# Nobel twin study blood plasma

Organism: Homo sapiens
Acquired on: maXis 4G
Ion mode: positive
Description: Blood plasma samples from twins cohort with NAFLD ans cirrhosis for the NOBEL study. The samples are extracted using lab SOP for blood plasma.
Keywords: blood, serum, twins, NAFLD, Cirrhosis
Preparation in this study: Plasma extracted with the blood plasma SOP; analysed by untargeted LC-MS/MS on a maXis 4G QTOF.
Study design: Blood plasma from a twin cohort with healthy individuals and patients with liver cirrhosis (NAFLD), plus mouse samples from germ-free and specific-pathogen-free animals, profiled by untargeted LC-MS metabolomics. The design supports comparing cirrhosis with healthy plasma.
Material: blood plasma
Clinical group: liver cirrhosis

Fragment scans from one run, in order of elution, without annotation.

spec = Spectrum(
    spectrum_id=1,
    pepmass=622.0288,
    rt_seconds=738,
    mzs=[81.0685,137.0594,184.0735,214.9927,227.9277,232.9239,238.0801,245.9340,247.9329,269.9274,274.9286,290.9253,329.9635,337.2328,339.2404,343.2155,393.9716,475.9979,477.9904,540.0123,607.5250,618.4465,618.5012,618.9325,619.4871,620.4593,620.5098,622.0298],
    intensities=[41,39,49,33,45,78,32,104,58,39,36,34,39,41,61,37,43,49,44,94,34,51,41,32,155,60,100,1000]
)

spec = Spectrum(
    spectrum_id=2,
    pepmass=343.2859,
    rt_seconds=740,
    mzs=[79.0542,85.1019,109.1016,157.1012,161.0629,184.0732,261.9084,264.2678,265.2710,294.6882,307.1770,343.2900],
    intensities=[51,126,42,43,43,1000,59,344,95,43,51,86]
)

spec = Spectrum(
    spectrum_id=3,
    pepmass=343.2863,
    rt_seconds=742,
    mzs=[124.9977,184.0725,185.0770,256.2647,264.2694,265.2711],
    intensities=[48,1000,93,70,509,118]
)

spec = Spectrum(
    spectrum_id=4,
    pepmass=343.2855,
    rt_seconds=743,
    mzs=[95.0863,124.9986,184.0740,185.0765,256.2630,264.2682,265.2697,343.2901],
    intensities=[40,55,1000,73,53,601,100,103]
)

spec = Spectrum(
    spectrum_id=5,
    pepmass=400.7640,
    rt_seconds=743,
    mzs=[166.0061,184.0267,184.0722,218.0434,228.0146,264.2665,292.1066,294.1572,295.1569,344.2791,357.1982,371.2512,371.7548,372.2461,372.7495,380.2529,380.7535,381.2484,381.7582,389.2563,389.7531,390.2555,390.7606,391.2512,392.2437,398.2579],
    intensities=[43,66,1000,48,46,72,48,114,56,41,43,137,80,83,50,225,93,85,67,536,237,300,126,120,59,56]
)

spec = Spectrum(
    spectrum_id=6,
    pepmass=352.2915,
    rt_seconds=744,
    mzs=[86.0964,124.9993,184.0733,185.0755,256.2642,264.2690,265.2715,343.2890,343.7877],
    intensities=[56,92,1000,54,44,587,127,127,41]
)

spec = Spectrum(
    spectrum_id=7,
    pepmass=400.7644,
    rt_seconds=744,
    mzs=[86.0950,166.0729,169.0108,184.0733,185.0777,189.0064,256.0231,257.0328,264.2738,275.9857,293.1497,294.1607,296.1573,371.2504,371.7516,371.9317,372.0392,372.2404,380.2487,380.7531,381.2531,387.7555,389.2067,389.2569,389.7562,390.2440,390.7523,391.2512],
    intensities=[153,54,45,1000,99,48,49,49,49,51,93,131,57,136,96,62,45,76,290,242,142,49,41,691,381,111,133,77]
)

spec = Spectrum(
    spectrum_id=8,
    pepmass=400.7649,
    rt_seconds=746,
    mzs=[86.0957,124.9995,137.1356,170.0099,184.0434,184.0726,185.0776,186.0797,204.0410,207.0453,262.0851,264.2764,293.1528,294.1627,295.1565,300.1703,371.2428,371.7464,372.2421,380.2530,380.7527,381.2484,381.7506,389.2536,389.7588,390.2539,391.2492,391.7516],
    intensities=[59,114,61,66,60,1000,108,61,59,54,54,65,54,264,131,74,71,179,144,414,132,116,151,853,373,489,195,57]
)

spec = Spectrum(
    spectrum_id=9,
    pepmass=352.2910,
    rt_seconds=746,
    mzs=[124.9999,184.0731,185.0783,236.2355,256.2650,264.2687,265.2732,343.2849],
    intensities=[54,1000,52,58,60,701,116,127]
)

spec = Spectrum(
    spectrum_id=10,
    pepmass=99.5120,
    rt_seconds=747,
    mzs=[78.9972,79.9954,88.0040,89.0005,97.0094],
    intensities=[66,85,654,124,1000]
)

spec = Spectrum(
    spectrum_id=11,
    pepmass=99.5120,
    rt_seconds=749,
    mzs=[78.9987,88.0039,94.9260,97.0090,98.0034],
    intensities=[792,474,185,1000,667]
)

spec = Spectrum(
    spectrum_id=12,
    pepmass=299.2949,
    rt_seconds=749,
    mzs=[97.1024,103.0768,108.0889,113.0573,125.1010,142.0954,165.0215,188.1685,217.8880,233.8897,234.9050,237.8695,257.9181,259.8882,272.1006,281.1983,297.2585,297.2876,299.2974],
    intensities=[104,74,46,99,74,83,55,62,37,76,65,65,76,92,90,122,44,65,1000]
)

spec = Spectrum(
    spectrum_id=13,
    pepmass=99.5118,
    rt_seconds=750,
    mzs=[79.9948,83.9926,88.0044,93.0009,97.0086],
    intensities=[148,180,833,98,1000]
)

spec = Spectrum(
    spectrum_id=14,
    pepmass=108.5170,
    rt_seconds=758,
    mzs=[108.0784,108.5146],
    intensities=[1000,955]
)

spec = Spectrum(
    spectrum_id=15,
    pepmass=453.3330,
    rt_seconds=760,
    mzs=[86.0978,121.0983,187.0378,188.0336,194.0482,205.0176,205.0491,221.1271,249.1145,250.2637,255.9895,265.1045,273.1136,291.8540,292.2961,318.7933,336.9191,387.3651,390.2469,399.3963,405.2057,410.2390,421.7592,422.1494,433.3715,433.7605,451.2928,453.3370],
    intensities=[66,57,626,85,70,57,68,82,89,74,55,63,68,55,55,57,68,61,68,78,61,74,72,82,59,74,95,1000]
)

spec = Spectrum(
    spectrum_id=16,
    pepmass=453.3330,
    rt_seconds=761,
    mzs=[117.0893,135.9805,145.0982,151.1162,187.0377,188.9822,198.9955,204.0242,205.0145,205.0473,211.0999,235.1177,239.0579,253.1468,272.0157,272.9788,284.8217,293.1321,328.8746,337.1607,352.7796,430.2067,435.1870,439.2145,439.3121,451.2583,451.2933,453.3331],
    intensities=[60,67,55,62,412,62,58,60,69,108,62,94,67,60,57,105,60,86,67,91,58,76,81,62,98,62,106,1000]
)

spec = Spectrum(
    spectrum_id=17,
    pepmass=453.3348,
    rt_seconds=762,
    mzs=[101.0713,150.9962,152.1377,157.0097,184.0716,187.0376,188.0441,205.0484,215.0166,263.2016,267.0034,279.1148,301.0685,367.1756,371.1254,375.1898,375.9003,413.2567,416.4005,434.8061,445.8137,451.2495,451.2971,453.3350],
    intensities=[44,38,41,43,51,859,94,128,37,35,68,42,66,35,48,41,35,41,42,51,70,57,100,1000]
)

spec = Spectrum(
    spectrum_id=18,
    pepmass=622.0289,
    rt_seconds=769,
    mzs=[101.0720,212.9147,219.9158,223.9326,227.9240,246.9263,255.0871,267.9396,290.9330,308.9981,337.2321,339.1628,339.2499,347.0061,350.9901,413.9723,437.2492,476.0012,540.0016,558.0056,562.0134,567.3000,598.7246,614.3416,619.4027,619.4919,620.4926,622.0314],
    intensities=[20,47,21,19,27,24,20,66,20,21,28,32,32,20,26,21,21,25,37,26,20,24,20,20,71,88,39,1000]
)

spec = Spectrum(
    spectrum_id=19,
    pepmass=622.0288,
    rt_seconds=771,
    mzs=[140.1486,151.1451,185.0069,186.9696,192.1179,203.0247,265.2817,266.2801,269.9375,270.9224,278.1337,285.9527,288.9319,311.3058,335.2247,343.2278,413.9784,478.0007,505.3562,540.0025,558.0066,587.5099,602.0382,619.4033,619.5002,620.4531,620.4880,622.0288],
    intensities=[49,33,35,45,33,33,53,39,73,40,38,40,48,35,44,56,34,55,38,37,39,36,36,85,57,48,53,1000]
)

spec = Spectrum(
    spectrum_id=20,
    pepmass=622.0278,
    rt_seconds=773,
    mzs=[167.9983,172.9964,183.0511,187.0017,212.9152,227.9297,227.9859,229.9769,243.9417,245.9376,246.9195,247.9349,274.9182,277.1438,290.9272,295.1550,353.9490,445.3889,475.9945,477.9827,492.2348,508.1353,540.0074,558.0181,591.4959,619.5424,620.3603,622.0295],
    intensities=[55,49,52,49,47,63,51,44,57,85,68,75,46,48,55,47,52,58,67,50,48,58,103,52,49,56,46,1000]
)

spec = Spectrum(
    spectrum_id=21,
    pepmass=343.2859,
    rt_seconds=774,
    mzs=[83.0871,117.0779,124.9983,135.1234,149.1287,162.9113,167.1452,184.0735,185.0809,186.9905,207.7849,210.8882,236.2381,237.1174,247.1698,256.2457,264.2718,265.2725,266.1472,266.2874,278.1522,284.8163,293.1087,323.2333,327.2150,337.1411,341.2701,343.2889],
    intensities=[94,139,288,69,139,114,133,1000,91,72,94,86,83,97,72,108,435,89,83,78,66,69,75,91,86,86,64,58]
)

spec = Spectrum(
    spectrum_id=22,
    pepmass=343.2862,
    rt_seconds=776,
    mzs=[76.9747,86.0913,87.0520,109.1020,111.1143,112.0109,125.0029,127.1538,152.9955,184.0728,185.0777,216.0228,241.0951,247.2426,257.1185,259.1015,262.8320,264.2657,265.2745,269.2910,281.8840,341.2005],
    intensities=[161,93,90,93,116,55,289,138,106,913,357,106,84,58,84,77,87,1000,366,138,106,100]
)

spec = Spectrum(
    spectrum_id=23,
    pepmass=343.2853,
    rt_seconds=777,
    mzs=[82.0631,86.0943,90.9719,96.0807,116.9844,118.9779,124.9995,131.0661,137.1356,142.9826,184.0231,184.0732,198.0680,199.9962,210.8811,232.1263,236.2345,251.1662,264.2712,265.2693,280.9664,285.8107,301.0785,328.1095,329.1025,341.0641,341.1334,341.2650],
    intensities=[202,132,97,152,109,128,315,113,136,97,140,685,109,148,156,105,97,101,1000,218,113,93,117,105,148,113,117,144]
)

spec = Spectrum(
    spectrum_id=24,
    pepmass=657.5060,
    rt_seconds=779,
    mzs=[96.0768,134.9755,137.1341,151.0965,184.0740,203.1449,241.1199,261.2196,305.9447,319.2183,329.1727,339.2858,343.2179,345.2437,373.1043,381.3610,410.2257,425.3223,607.4523,617.4117,623.4614,654.3925,655.3463,655.4152,655.4772,655.5253,655.6280,657.5103],
    intensities=[34,47,35,40,56,30,39,35,32,45,30,46,43,40,35,31,35,31,35,41,57,40,48,34,47,60,44,1000]
)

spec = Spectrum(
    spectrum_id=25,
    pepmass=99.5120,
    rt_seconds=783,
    mzs=[78.9969,88.0045,88.9987,92.9961,97.0098],
    intensities=[226,649,137,55,1000]
)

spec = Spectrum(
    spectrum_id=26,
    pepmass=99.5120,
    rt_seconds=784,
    mzs=[79.9939,88.0030,89.0016,97.0090],
    intensities=[163,88,106,1000]
)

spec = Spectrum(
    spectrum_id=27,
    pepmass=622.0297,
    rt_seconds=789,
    mzs=[99.0780,113.0589,125.9896,185.0122,229.9169,232.9253,242.9187,245.9357,246.9201,248.9311,265.0013,267.9466,269.9371,291.0384,331.9534,339.2712,359.0719,393.9729,413.9660,447.2174,477.9917,539.9954,579.4360,618.4744,619.4344,619.5308,620.4507,622.0310],
    intensities=[31,34,32,37,52,44,32,50,40,31,34,59,43,32,39,44,37,64,40,31,32,71,31,32,37,40,62,1000]
)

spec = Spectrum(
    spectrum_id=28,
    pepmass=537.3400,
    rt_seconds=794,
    mzs=[110.9737,152.1483,163.0940,211.0960,215.0872,225.0359,251.2483,267.1594,282.2795,283.2882,284.2935,301.0490,319.8096,341.1875,343.6531,344.1761,345.0524,381.1901,391.2378,411.1982,424.7941,453.7965,470.7990,471.8054,489.8053,500.4577,535.3298,537.3434],
    intensities=[61,44,58,53,42,56,42,59,200,94,46,52,59,89,46,42,47,42,57,42,57,49,49,75,83,48,47,1000]
)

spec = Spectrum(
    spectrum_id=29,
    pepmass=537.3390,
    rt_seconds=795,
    mzs=[101.0686,127.1468,136.9871,143.9666,156.9807,219.2099,236.9915,249.9851,267.0454,281.3024,282.2788,283.2843,284.0298,299.3076,363.7813,364.1910,370.3618,379.7896,381.8018,421.3273,441.1641,489.8131,507.7802,523.2351,530.3406,535.3492,535.6863,537.3403],
    intensities=[42,48,50,43,36,38,35,38,61,64,146,69,50,64,67,35,49,59,49,42,34,34,42,38,39,40,42,1000]
)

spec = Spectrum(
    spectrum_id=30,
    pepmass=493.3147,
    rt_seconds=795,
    mzs=[95.0855,122.0624,171.0643,184.0684,185.0772,191.0911,210.0118,213.1707,214.7965,216.7944,218.8154,242.8304,279.1303,304.0116,318.7793,326.7333,328.8171,367.1821,382.1903,393.4170,396.4681,420.1899,421.2226,437.2263,454.3355,478.3266,489.8116,493.3180],
    intensities=[33,34,47,57,44,34,33,32,39,47,44,35,47,51,35,41,38,34,32,44,39,44,34,33,33,32,127,1000]
)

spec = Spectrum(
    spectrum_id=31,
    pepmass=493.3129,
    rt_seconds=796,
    mzs=[96.0889,109.0973,112.0519,117.9594,123.1179,143.0125,181.1863,184.0753,215.7861,274.8015,285.8163,301.8445,316.7977,318.7545,318.7886,334.8050,335.2571,336.8187,364.7471,382.7885,392.8472,403.3336,422.2259,453.3367,489.7640,489.8068,491.4922,493.3130],
    intensities=[49,41,53,63,44,41,43,88,76,38,38,43,40,41,58,40,48,71,38,40,51,38,61,91,44,60,48,1000]
)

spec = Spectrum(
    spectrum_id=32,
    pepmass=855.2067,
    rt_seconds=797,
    mzs=[146.9814,149.0438,184.0719,223.0664,268.9935,281.0479,285.0045,286.0143,297.0814,299.0629,300.0638,301.0586,341.0157,355.0686,356.0666,357.0617,359.0663,360.0291,371.0993,372.1016,373.1004,431.0876,445.1200,446.1131,851.5001,851.5973,852.5217,855.2071],
    intensities=[122,104,394,106,107,115,133,106,98,138,158,87,134,201,167,130,91,136,127,249,206,115,85,103,82,117,84,1000]
)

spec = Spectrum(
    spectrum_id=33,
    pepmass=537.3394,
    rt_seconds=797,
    mzs=[97.1000,191.8726,199.0906,200.8529,201.0031,215.0893,231.7936,254.2529,256.2684,258.1778,268.0389,268.3016,274.7953,281.0363,282.2810,283.2794,301.8080,336.7923,364.7864,386.9352,408.7832,471.7404,489.8109,501.4774,517.5077,534.4597,535.3251,537.3419],
    intensities=[43,38,71,37,37,46,53,63,46,51,50,54,63,38,277,81,43,45,39,45,38,42,178,45,39,70,54,1000]
)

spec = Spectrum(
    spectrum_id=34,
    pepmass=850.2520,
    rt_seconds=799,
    mzs=[146.9828,147.0664,167.0550,184.0739,207.0324,223.0640,225.0406,226.0523,266.9993,268.9856,281.0507,285.0131,297.0780,299.0615,341.0198,355.0680,356.0684,357.0706,359.0299,360.0277,371.1010,372.1104,373.0904,429.0897,445.1233,668.5304,807.9998,808.9874],
    intensities=[292,169,240,1000,124,263,224,123,465,128,251,288,191,708,258,816,169,189,458,196,396,234,251,128,198,153,649,132]
)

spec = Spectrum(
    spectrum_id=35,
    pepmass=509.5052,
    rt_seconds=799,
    mzs=[121.1049,167.0379,170.1172,184.0772,199.1723,226.2131,246.8569,247.0240,253.2623,253.2901,254.2476,255.2576,267.8028,271.2726,272.2676,282.2802,283.2838,285.7929,299.3128,310.3143,311.3025,328.8210,379.1733,489.8005,506.4626,507.1741,507.3553,509.5078],
    intensities=[79,76,85,189,83,79,102,104,141,125,679,76,118,127,99,1000,120,102,132,164,95,79,76,90,111,102,85,642]
)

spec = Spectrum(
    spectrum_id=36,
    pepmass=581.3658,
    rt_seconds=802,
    mzs=[80.9459,85.0985,111.1188,152.0769,169.1983,180.0747,183.0952,191.0697,195.1023,200.9011,223.0665,227.1215,240.1230,241.1047,282.2789,313.0607,324.9862,355.1538,379.3997,457.3173,540.7580,542.5178,561.4024,561.4758,578.5748,579.3383,579.4960,581.3654],
    intensities=[65,46,55,39,42,37,39,49,40,48,48,45,37,44,43,39,45,43,43,46,39,57,64,45,53,108,78,1000]
)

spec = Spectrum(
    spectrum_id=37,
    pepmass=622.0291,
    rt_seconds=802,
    mzs=[80.9430,101.0695,183.9809,218.0437,225.9891,227.9258,232.9290,264.2688,265.2676,272.9399,287.9413,310.9384,352.9410,372.9555,393.9570,413.9802,414.7785,414.9778,448.7618,475.9970,519.9754,540.0090,558.0201,604.5927,618.4451,619.4125,620.4438,622.0262],
    intensities=[39,45,49,53,38,54,38,175,80,44,79,44,49,42,48,58,39,60,56,78,46,121,50,54,46,80,42,1000]
)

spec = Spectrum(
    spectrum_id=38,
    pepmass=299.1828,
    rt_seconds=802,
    mzs=[95.0470,108.0397,123.0781,128.1152,158.9629,162.9001,186.8906,186.9508,195.1333,205.0474,225.0431,225.1330,230.1289,241.1299,242.1037,244.0649,253.1761,254.1019,257.2682,258.9713,259.1018,299.1828],
    intensities=[175,82,52,91,63,63,50,73,54,75,141,41,77,54,84,86,98,66,70,82,68,1000]
)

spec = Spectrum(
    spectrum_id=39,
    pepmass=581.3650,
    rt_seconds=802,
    mzs=[95.0865,123.1169,127.0370,152.1146,163.1461,175.0298,183.0635,190.9028,215.0932,263.2437,265.1365,281.2491,289.0500,292.2710,299.1088,300.3120,305.9213,319.2794,411.1826,433.4064,459.9582,469.2448,523.2803,561.5339,569.1260,578.0753,578.5742,581.3688],
    intensities=[86,51,69,55,49,56,58,53,60,71,62,86,60,67,56,74,104,62,49,60,71,58,58,106,78,58,62,1000]
)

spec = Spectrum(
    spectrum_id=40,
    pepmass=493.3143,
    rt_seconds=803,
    mzs=[106.8869,117.0884,172.0755,184.0752,186.1602,191.0103,199.7854,245.8040,247.7976,251.1666,261.2518,274.1515,274.8042,278.8097,289.7941,323.1371,351.0932,361.7971,367.0950,376.3311,393.2283,407.3125,443.1357,470.8131,470.9822,491.3172,491.8065,493.3152],
    intensities=[26,34,54,78,26,34,26,39,27,42,34,34,27,25,27,27,27,39,30,32,39,46,33,35,26,43,33,1000]
)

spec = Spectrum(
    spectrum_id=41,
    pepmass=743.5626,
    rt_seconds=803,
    mzs=[184.0728,185.0778,600.5129,601.5201,602.5214,603.5302,740.5204,743.5693],
    intensities=[1000,55,47,404,150,64,74,91]
)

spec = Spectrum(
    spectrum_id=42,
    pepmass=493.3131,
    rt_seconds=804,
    mzs=[80.9465,111.0419,135.0799,201.8558,222.1196,228.8013,235.1724,253.1471,271.1459,285.1276,328.1076,336.8163,359.2271,393.1180,406.7912,407.8055,421.1969,437.2358,439.1304,449.2388,450.9594,452.3556,471.7856,489.8161,490.2832,491.2968,491.7499,493.3139],
    intensities=[29,32,28,34,37,31,31,37,29,29,44,33,30,44,29,28,28,29,34,33,30,56,29,82,33,44,31,1000]
)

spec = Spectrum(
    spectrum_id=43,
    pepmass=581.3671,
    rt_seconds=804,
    mzs=[97.0650,101.0737,111.1182,142.0589,155.0652,171.0537,184.8986,208.9024,211.0827,215.0293,221.1932,240.8991,277.1446,288.1754,294.2026,299.1306,337.1611,411.1296,424.8060,452.3664,494.2715,509.2810,525.4647,561.3806,577.2509,579.3112,579.4737,581.3698],
    intensities=[53,81,68,74,96,79,81,127,59,59,98,57,114,105,70,72,66,77,70,98,101,70,101,61,96,219,55,1000]
)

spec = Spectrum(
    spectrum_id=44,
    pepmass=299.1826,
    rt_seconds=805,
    mzs=[80.9468,84.9465,103.0388,107.9523,116.1070,125.1218,132.8464,137.9846,162.9059,165.0887,184.8860,187.1199,194.8631,197.1039,234.9108,239.1124,252.9127,253.1798,256.9095,257.1336,266.9995,290.2410,295.9370,299.1835],
    intensities=[120,46,65,51,58,53,51,41,55,51,46,46,31,43,62,46,70,39,53,48,50,73,38,1000]
)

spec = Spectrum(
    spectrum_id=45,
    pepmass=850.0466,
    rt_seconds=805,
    mzs=[86.0972,105.0717,146.9795,173.1210,184.0729,227.1355,257.9549,267.0003,305.9843,314.2813,329.9744,355.0673,427.3280,451.9474,543.4836,561.4031,583.9763,666.4794,667.5253,669.5314,789.5161,807.9254,807.9948,808.9931,810.4089,846.5245,847.6302,850.0455],
    intensities=[140,94,133,89,834,76,87,114,262,98,83,170,79,96,85,79,79,87,125,81,96,124,1000,81,79,133,122,398]
)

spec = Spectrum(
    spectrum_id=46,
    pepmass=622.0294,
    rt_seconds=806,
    mzs=[103.9506,115.1126,153.9583,160.9658,164.9589,178.8945,181.0513,200.0907,217.1001,228.0866,228.9108,247.9345,264.2646,289.9331,306.1701,311.9469,322.2696,329.9517,353.9733,477.9807,494.0045,540.0104,541.0032,569.3281,604.6073,605.6069,619.4019,622.0307],
    intensities=[32,33,37,33,31,37,34,31,34,33,42,31,80,38,32,67,38,62,36,34,36,116,35,38,42,35,53,1000]
)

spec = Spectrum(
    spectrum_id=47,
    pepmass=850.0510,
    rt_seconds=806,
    mzs=[86.0910,125.0015,146.9807,151.0624,165.9428,184.0735,185.9460,201.1246,277.9446,284.9985,305.9873,327.1143,337.9447,355.0658,371.1074,373.1100,424.2303,507.2732,665.5104,675.9889,730.4327,790.5206,807.9952,808.9965,828.4218,835.6038,837.6387,847.6684],
    intensities=[109,153,104,99,83,1000,101,77,88,111,131,95,77,101,108,83,75,90,131,120,81,77,686,111,163,118,99,129]
)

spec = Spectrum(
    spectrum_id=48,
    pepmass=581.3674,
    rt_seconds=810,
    mzs=[123.1144,125.1319,153.0474,169.0492,178.9010,183.0926,188.9025,190.9018,197.0705,205.0936,229.1075,250.0340,268.9818,280.2135,281.0877,317.1257,326.3127,327.3342,348.1775,385.2791,419.0341,523.1917,525.5225,539.0505,549.4945,579.4789,579.5785,581.3663],
    intensities=[77,53,33,52,55,81,38,58,36,47,55,63,50,55,52,39,49,50,38,38,50,42,50,39,42,53,58,1000]
)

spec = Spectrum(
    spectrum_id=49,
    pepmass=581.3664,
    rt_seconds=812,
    mzs=[184.8913,237.1136,279.2746,284.8244,288.1297,299.1287,309.2958,330.1532,331.1743,332.2980,335.1430,337.2662,354.2765,367.1745,387.2388,418.2400,452.4791,511.2385,511.3738,521.0154,534.4999,545.4954,562.5379,577.9489,579.0519,579.3467,579.4108,581.3671],
    intensities=[48,58,43,49,46,52,66,58,69,51,55,42,40,49,55,51,49,97,42,46,42,42,42,52,58,45,51,1000]
)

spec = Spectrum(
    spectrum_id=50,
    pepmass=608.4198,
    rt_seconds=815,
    mzs=[82.9422,111.1152,166.1011,213.0455,253.9832,256.1318,260.0115,262.0923,267.1855,268.7804,271.1208,275.1864,293.1328,297.2585,307.2610,367.3587,385.1071,389.3210,419.2536,425.2195,438.1876,449.2269,524.6295,555.5854,575.5969,576.3267,594.5857,608.4246],
    intensities=[40,41,35,55,30,39,32,36,37,36,34,42,30,32,34,57,36,35,36,37,41,31,32,47,45,36,37,1000]
)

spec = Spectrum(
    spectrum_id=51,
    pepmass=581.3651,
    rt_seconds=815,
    mzs=[85.0650,95.0883,186.9799,190.9028,199.0958,208.1503,211.1185,269.0644,282.2812,307.1496,324.3118,344.3180,362.1877,374.3123,379.7352,394.2518,474.3110,496.2943,525.9755,530.2939,530.3545,541.3137,563.5705,564.5417,573.8339,578.6700,579.5488,581.3667],
    intensities=[88,80,67,67,92,73,80,73,88,94,69,71,113,65,82,73,124,69,73,80,67,78,122,67,78,73,78,1000]
)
